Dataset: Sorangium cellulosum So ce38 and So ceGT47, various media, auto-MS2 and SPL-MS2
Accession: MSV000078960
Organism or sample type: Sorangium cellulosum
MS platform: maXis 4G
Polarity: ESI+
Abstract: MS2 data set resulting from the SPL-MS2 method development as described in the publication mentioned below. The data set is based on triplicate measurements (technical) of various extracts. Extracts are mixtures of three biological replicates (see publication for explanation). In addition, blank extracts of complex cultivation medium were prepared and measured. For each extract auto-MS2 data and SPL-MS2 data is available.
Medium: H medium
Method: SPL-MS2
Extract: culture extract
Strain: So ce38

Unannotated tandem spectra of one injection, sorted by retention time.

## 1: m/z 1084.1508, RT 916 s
≤ 5 %	271.1673, 509.3376
5–20 %	491.3271, 492.3279, 535.3114, 552.3109, 555.3362
20–50 %	551.3072, 554.3302
> 50 %	553.3270

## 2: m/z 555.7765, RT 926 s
20–50 %	213.2148, 352.2747, 377.3183, 509.3328, 529.0952
> 50 %	351.2782

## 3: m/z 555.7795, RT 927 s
5–20 %	496.2948
20–50 %	352.2817, 495.3248
> 50 %	351.2769

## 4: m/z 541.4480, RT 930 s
≤ 5 %	337.2636
> 50 %	541.4495

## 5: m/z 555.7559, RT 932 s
≤ 5 %	205.1963, 353.2840, 509.3369
20–50 %	352.2823
> 50 %	351.2785

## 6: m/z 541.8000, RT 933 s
> 50 %	337.2631, 351.2800

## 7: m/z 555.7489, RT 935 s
≤ 5 %	147.0903, 205.1971, 295.0832, 351.2304, 351.3615, 353.2847
20–50 %	352.2813
> 50 %	351.2786

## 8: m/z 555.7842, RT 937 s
≤ 5 %	353.2834
20–50 %	352.2824
> 50 %	351.2787

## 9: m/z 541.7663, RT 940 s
5–20 %	200.1308, 251.1523, 336.2558, 350.2652
20–50 %	338.2677, 349.2654
> 50 %	337.2628

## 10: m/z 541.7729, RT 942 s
≤ 5 %	233.7550
5–20 %	200.1305, 282.2798, 336.2541, 349.2626, 350.2697, 393.7263
20–50 %	338.2661
> 50 %	337.2636

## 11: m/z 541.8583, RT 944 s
≤ 5 %	205.1953, 336.2577, 339.2675, 349.2643
5–20 %	200.1309
20–50 %	338.2659
> 50 %	337.2631

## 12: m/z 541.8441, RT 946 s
≤ 5 %	205.1934, 339.2703
5–20 %	200.1301
20–50 %	338.2661
> 50 %	337.2630
